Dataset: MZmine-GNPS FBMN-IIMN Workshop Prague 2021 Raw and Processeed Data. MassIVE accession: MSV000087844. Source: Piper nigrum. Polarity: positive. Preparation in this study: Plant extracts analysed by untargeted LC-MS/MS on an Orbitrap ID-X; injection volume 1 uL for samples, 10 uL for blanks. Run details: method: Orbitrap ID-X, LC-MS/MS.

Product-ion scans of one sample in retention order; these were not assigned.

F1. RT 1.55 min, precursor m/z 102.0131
m/e	rel_int
56.9649	100

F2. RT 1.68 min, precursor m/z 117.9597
m/e	rel_int
58.0649	100
59.0727	68
59.9300	5
76.9326	11
94.9432	6

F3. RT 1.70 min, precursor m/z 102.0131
m/e	rel_int
56.9645	100
60.9574	4
78.9967	5
79.0175	4

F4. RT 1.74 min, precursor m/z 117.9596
m/e	rel_int
58.0649	100
59.0727	68
59.9300	5
76.9326	10
94.9432	6

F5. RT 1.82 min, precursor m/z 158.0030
m/e	rel_int
53.9389	7
60.9863	10
69.0696	5
70.9415	8
74.9371	8
75.9350	14
78.9967	100
88.9519	6
92.9477	6
93.9455	8
97.0072	79
106.9916	27
116.9657	6
125.0022	8

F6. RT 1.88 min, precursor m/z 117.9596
m/e	rel_int
58.0650	100
59.0728	68
59.9301	4
76.9328	10
94.9434	5

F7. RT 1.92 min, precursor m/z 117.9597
m/e	rel_int
58.0649	100
59.0727	67
59.9300	4
76.9326	10
94.9432	5

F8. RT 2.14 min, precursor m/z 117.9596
m/e	rel_int
58.0649	100
59.0727	66
59.9300	4
76.9327	9
94.9432	5

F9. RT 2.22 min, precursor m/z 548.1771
m/e	rel_int
282.0765	14
283.0844	8
296.0919	39
309.1004	4
327.1096	13
340.1174	5
341.0890	100
342.0964	7
368.1105	9
386.1236	57
489.1633	6
548.1757	29

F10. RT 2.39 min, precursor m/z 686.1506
m/e	rel_int
137.0596	9
194.9742	7
225.9920	10
227.0002	7
234.9899	8
249.9924	14
268.0021	22
269.0116	8
272.9852	7
273.9915	9
292.0038	11
304.0027	45
339.0182	9
340.0209	7
355.0688	10
356.0720	7
370.0341	100
371.0421	45

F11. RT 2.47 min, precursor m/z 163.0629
m/e	rel_int
80.9452	37
91.0545	15
98.9559	50
116.9666	100
139.9828	11

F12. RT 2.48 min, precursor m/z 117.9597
m/e	rel_int
58.0649	100
59.0727	68
76.9327	8
94.9432	5

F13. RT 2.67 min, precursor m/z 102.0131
m/e	rel_int
56.9646	100

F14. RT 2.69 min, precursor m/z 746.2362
m/e	rel_int
83.0507	19
85.0237	16
85.0299	100
111.0453	10
113.0249	7
127.0406	12
141.0211	27
143.0722	6
171.0685	10
183.0310	7
201.0431	25
261.0671	7

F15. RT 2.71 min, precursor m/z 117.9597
m/e	rel_int
58.0649	100
59.0727	70
76.9327	8
94.9433	5

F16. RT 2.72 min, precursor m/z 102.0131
m/e	rel_int
56.9646	100

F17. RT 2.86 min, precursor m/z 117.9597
m/e	rel_int
58.0652	100
59.0731	68
76.9331	6

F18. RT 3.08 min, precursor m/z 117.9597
m/e	rel_int
58.0653	100
59.0731	68
76.9332	7

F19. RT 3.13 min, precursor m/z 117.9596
m/e	rel_int
58.0649	100
59.0727	68
76.9326	6

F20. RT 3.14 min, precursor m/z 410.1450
m/e	rel_int
119.0487	7
147.0438	100
148.0474	12
190.9793	6
191.9869	8
199.9760	10
219.9801	6
247.1435	7
248.1472	17
253.9873	5
259.9768	9
280.0021	6

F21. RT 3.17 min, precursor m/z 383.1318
m/e	rel_int
119.0491	7
147.0437	100
209.0186	8
268.9925	11
383.1313	15

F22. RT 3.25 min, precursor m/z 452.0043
m/e	rel_int
133.0285	9
137.0230	95
137.0594	100
149.0597	11
154.0858	60
163.0386	6
205.9664	13
233.9595	4
251.9713	5
290.1033	22

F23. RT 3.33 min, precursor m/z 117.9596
m/e	rel_int
58.0648	100
59.0727	66
76.9326	7

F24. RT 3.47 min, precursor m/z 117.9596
m/e	rel_int
58.0652	100
59.0731	67
76.9331	6

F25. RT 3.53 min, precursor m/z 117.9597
m/e	rel_int
58.0648	100
59.0726	68
76.9326	6

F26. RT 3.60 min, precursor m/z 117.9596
m/e	rel_int
58.0648	100
59.0727	66
76.9326	6

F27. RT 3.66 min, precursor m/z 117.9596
m/e	rel_int
58.0648	100
59.0727	67
76.9326	6

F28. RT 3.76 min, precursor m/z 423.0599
m/e	rel_int
119.0489	11
124.9908	10
143.0013	26
147.0438	100
161.0116	6
168.9808	8
170.9961	6
185.0117	13
186.9912	6
195.0320	7
203.0014	16
221.0123	56
239.0228	31
271.0274	6
289.0388	9
303.0547	6
315.0190	5
331.0490	13

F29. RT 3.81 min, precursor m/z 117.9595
m/e	rel_int
58.0649	100
59.0727	69

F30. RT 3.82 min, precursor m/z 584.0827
m/e	rel_int
147.0437	100
183.9819	9
199.9765	18
219.9821	6
227.9727	8
253.9879	8
259.9765	16
263.9924	16
280.0025	11
284.0136	6
302.0234	9
307.0097	7
312.0087	8
318.0020	9
320.0334	7
333.0263	27
364.0085	8
366.0385	13

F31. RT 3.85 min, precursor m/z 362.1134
m/e	rel_int
147.0451	12
180.0793	7
191.0706	10
192.0784	17
197.0430	6
215.0536	14
281.2917	5
306.1258	79
334.1206	100
334.1605	8
362.1142	19

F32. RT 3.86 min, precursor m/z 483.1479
m/e	rel_int
122.0262	2
144.1673	3
147.0437	20
148.0468	12
189.0905	6
190.0941	5
192.0752	3
219.1011	19
220.1047	27
232.0704	3
483.1465	100

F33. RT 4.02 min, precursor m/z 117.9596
m/e	rel_int
58.0649	100
59.0727	68
76.9327	6

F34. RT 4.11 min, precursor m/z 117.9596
m/e	rel_int
58.0649	100
59.0727	70
76.9327	5

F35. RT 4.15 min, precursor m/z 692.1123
m/e	rel_int
360.9831	11
372.9860	8
373.9926	7
374.9996	42
378.9935	7
384.9880	21
387.9752	12
400.9877	8
402.9951	100
414.9959	7
416.9760	10
421.0055	62
439.9985	8
445.0054	26
457.0041	8
505.0268	50
523.0366	19
541.0493	12

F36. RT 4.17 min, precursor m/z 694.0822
m/e	rel_int
370.9847	99
376.9960	34
386.9804	74
387.9872	38
398.9800	76
399.9883	60
400.9947	40
404.9914	65
411.9878	59
414.9746	36
417.9990	32
423.0022	40
423.9888	32
424.9955	65
426.0029	42
427.9821	81
441.9980	100
453.9989	73

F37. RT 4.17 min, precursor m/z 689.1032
m/e	rel_int
370.9844	77
374.0076	27
386.9795	32
398.9795	60
399.9880	51
400.9953	64
411.9877	49
412.9952	29
417.9989	38
424.9955	66
426.0026	30
427.9830	32
441.9984	100
443.0056	41
452.9894	30
453.9981	44
503.0261	30
538.0396	31

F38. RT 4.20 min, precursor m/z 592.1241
m/e	rel_int
103.0538	9
119.0486	9
131.0486	100
133.0279	44
137.0591	11
146.0723	8
151.0745	7
161.0593	21
163.0749	23
165.0539	20
218.0026	9
237.9929	7
259.0049	8
262.9994	12
276.0087	7
289.0144	8
366.0564	10
382.0480	9

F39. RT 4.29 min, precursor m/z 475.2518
m/e	rel_int
119.0490	9
145.0279	18
147.0438	83
148.0471	6
177.0544	90
191.9863	19
192.9893	12
204.9937	5
219.9811	11
220.9848	5
236.9864	5
313.1986	12
475.2509	100

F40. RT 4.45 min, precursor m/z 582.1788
m/e	rel_int
284.0638	30
313.0705	51
314.0740	100
315.0762	80
316.0789	79
338.0735	26
340.0788	26
368.0843	23
370.0892	30
398.0952	47
399.0975	40
400.1001	74
416.1058	41
417.1079	41
418.1106	90
434.1162	23
435.1185	33
436.1211	68

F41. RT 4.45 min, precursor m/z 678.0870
m/e	rel_int
354.9889	100
370.9849	66
371.9916	39
382.9844	88
383.9931	55
384.9997	48
388.9965	73
395.9919	52
398.9791	36
407.0069	34
409.0000	79
410.0075	41
411.9874	75
422.0079	35
426.0021	100
438.0022	69
487.0309	37
491.0272	39

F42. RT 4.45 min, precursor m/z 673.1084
m/e	rel_int
354.9888	83
370.9841	28
371.9918	28
382.9845	35
383.9931	41
385.0000	64
395.9920	37
396.9999	24
402.0034	41
408.9999	73
410.0075	31
414.0027	32
426.0024	100
427.0102	42
436.9949	37
438.0026	47
487.0307	46
522.0439	48

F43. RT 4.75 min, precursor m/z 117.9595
m/e	rel_int
58.0653	100
59.0731	67
76.9331	5

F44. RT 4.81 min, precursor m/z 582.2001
m/e	rel_int
167.0697	4
229.0857	14
263.1056	6
291.1017	13
308.1043	6
319.0962	10
323.1273	8
336.0992	5
351.1219	11
353.1010	4
368.1246	21
383.1486	100

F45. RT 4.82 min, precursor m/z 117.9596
m/e	rel_int
58.0649	100
59.0727	69
76.9326	5

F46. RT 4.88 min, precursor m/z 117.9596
m/e	rel_int
58.0650	100
59.0728	67
76.9328	5

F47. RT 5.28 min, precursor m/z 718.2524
m/e	rel_int
93.0351	7
111.0461	16
121.0671	7
125.0620	14
149.0627	15
153.0576	97
167.0734	17
177.0583	17
181.0899	11
209.0848	14
223.0470	23
247.1019	22
251.1123	8
297.1185	15
307.1030	11
325.1137	100
339.1294	13
357.1404	28

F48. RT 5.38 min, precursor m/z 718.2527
m/e	rel_int
111.0456	11
125.0614	15
149.0618	23
153.0568	79
154.0603	20
167.0728	100
177.0573	21
181.0889	15
191.0728	10
209.0841	32
223.0466	18
247.1006	16
325.1122	49
326.1154	24
327.1203	31
357.1389	18
358.1400	11
359.1492	16

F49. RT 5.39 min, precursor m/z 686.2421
m/e	rel_int
131.0479	3
137.0596	5
184.0585	11
222.1087	4
234.1515	4
328.1003	35
452.1526	16
510.6902	4
558.1207	4
561.2117	4
606.4972	4
671.2102	5
686.2401	100

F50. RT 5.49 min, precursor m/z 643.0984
m/e	rel_int
325.9872	8
341.9826	37
342.9897	52
343.9975	10
359.9924	100
361.0002	12
366.9897	6
379.9977	15
383.9930	49
385.0006	9
394.0134	7
394.9854	11
395.9929	31
397.0006	11
398.0089	10
407.9931	12
410.0096	6
423.9883	10

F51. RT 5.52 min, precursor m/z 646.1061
m/e	rel_int
271.0603	12
326.9829	6
344.9904	100
363.0008	55
387.0021	22
399.0024	6
401.0177	10
411.0023	5
413.0168	11
437.0186	4
459.0228	5
473.0380	9

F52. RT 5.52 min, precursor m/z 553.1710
m/e	rel_int
137.0596	6
138.8648	4
148.8511	5
167.0691	5
271.0603	49
272.0638	86
273.0660	100
274.0685	52
275.0710	38
334.3602	5
376.4416	5
483.4126	5
519.1472	5

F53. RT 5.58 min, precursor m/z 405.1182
m/e	rel_int
121.0283	8
137.0603	9
147.0447	47
153.0188	52
165.0192	13
167.0708	10
181.0497	7
183.0298	23
191.0347	11
195.0297	36
203.0350	10
206.0549	5
207.0292	6
219.0303	59
231.0304	44
249.0409	65
273.0778	100
285.0763	7

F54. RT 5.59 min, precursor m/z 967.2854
m/e	rel_int
96.0762	4
131.0491	9
137.0597	14
147.0444	10
160.0374	6
163.0749	20
177.0548	58
191.0728	8
201.0544	28
311.0580	9
313.0709	100
325.1078	15

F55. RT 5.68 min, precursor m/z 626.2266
m/e	rel_int
85.0280	6
189.0908	17
201.0904	6
203.1061	7
219.1015	100
231.1014	15
249.1119	16
291.1227	82

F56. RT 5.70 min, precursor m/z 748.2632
m/e	rel_int
93.0346	8
106.0426	8
121.0665	12
131.0508	8
149.0617	25
153.0928	7
163.0776	10
167.0727	38
177.0573	20
181.0523	61
181.0888	18
191.0729	100
209.0838	23
219.1048	7
223.0460	19
233.0850	8
267.1040	7
325.1105	7

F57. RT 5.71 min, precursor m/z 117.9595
m/e	rel_int
58.0649	100
59.0727	69

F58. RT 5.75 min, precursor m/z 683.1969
m/e	rel_int
137.0597	4
145.0282	17
177.0546	100
219.0658	22
251.0916	11
271.0607	5
295.0591	5
313.0714	68

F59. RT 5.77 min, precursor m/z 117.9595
m/e	rel_int
58.0649	100
59.0727	66

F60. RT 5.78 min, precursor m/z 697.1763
m/e	rel_int
137.0592	4
145.0278	6
147.0441	9
175.0388	48
176.0473	6
177.0546	19
201.0538	17
219.0652	99
219.0897	5
233.0444	7
265.0701	33
271.0605	8
283.0593	7
295.0606	7
313.0706	100
337.0688	5
379.0803	5

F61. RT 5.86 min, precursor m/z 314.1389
m/e	rel_int
91.0545	4
93.0702	10
103.0546	5
117.0340	17
121.0653	100
145.0291	94
149.0605	5
177.0557	96

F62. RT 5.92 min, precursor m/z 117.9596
m/e	rel_int
58.0649	100
59.0727	69
76.9326	4

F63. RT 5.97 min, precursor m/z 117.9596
m/e	rel_int
58.0649	100
59.0727	70
76.9326	4

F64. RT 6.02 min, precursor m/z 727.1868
m/e	rel_int
137.0613	5
175.0411	15
177.0574	5
188.0480	5
191.0728	4
205.0527	100
206.0610	12
207.0683	24
217.0517	5
249.0796	48
263.0594	15
283.0636	9
313.0757	96
352.1612	5
361.0684	4
400.0875	6

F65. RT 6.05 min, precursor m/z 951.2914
m/e	rel_int
133.0282	17
147.0439	4
149.0595	8
165.0546	8
175.0390	17
177.0546	17
201.0543	15
271.0602	5
283.0605	4
293.0807	5
295.0603	6
313.0704	100
325.1065	32
337.1068	4

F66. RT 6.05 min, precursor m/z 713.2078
m/e	rel_int
137.0614	17
147.0458	6
175.0414	26
205.0507	5
207.0682	100
249.0795	23
313.0757	60

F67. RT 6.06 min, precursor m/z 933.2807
m/e	rel_int
133.0281	20
149.0596	7
165.0546	8
175.0391	20
177.0547	15
201.0543	13
261.0532	5
283.0597	4
295.0606	4
313.0706	100
325.1066	29
379.0812	4

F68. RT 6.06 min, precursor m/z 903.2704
m/e	rel_int
108.0298	6
133.0282	25
150.0672	10
165.0549	12
175.0390	23
271.0603	14
313.0707	100
325.1068	35
379.6792	10
396.3280	9
397.7233	12
552.3104	11
619.0266	11
681.7238	11

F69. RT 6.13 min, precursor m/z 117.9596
m/e	rel_int
58.0649	100
59.0727	68

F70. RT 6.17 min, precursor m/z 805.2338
m/e	rel_int
133.0283	29
137.0597	4
147.0439	7
149.0596	9
150.0675	5
161.0596	4
165.0547	11
175.0390	24
177.0547	24
201.0545	17
261.0547	5
271.0602	5
283.0604	9
293.0809	5
295.0602	6
313.0706	100
325.1067	28
379.0814	4

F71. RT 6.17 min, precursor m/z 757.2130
m/e	rel_int
133.0282	60
137.0596	9
147.0439	12
149.0596	11
150.0674	7
165.0545	13
175.0389	31
201.0546	11
233.0606	9
261.0554	9
271.0601	35
283.0608	11
292.0747	6
295.0598	8
313.0709	100
313.1119	7
325.1067	26
379.0851	7

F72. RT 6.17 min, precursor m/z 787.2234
m/e	rel_int
133.0282	49
134.0316	9
137.0595	7
147.0439	15
149.0597	12
150.0665	8
165.0546	17
175.0389	35
176.0421	11
177.0546	24
201.0545	20
202.0578	8
283.0607	8
295.0592	9
313.0709	100
314.0743	64
325.1068	23
326.1097	15

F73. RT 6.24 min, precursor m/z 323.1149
m/e	rel_int
62.9897	5
105.0116	8
131.0491	6
133.0643	5
135.0439	11
161.0596	6
172.0570	11
174.0526	100

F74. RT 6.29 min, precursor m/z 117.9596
m/e	rel_int
58.0649	100
59.0727	69
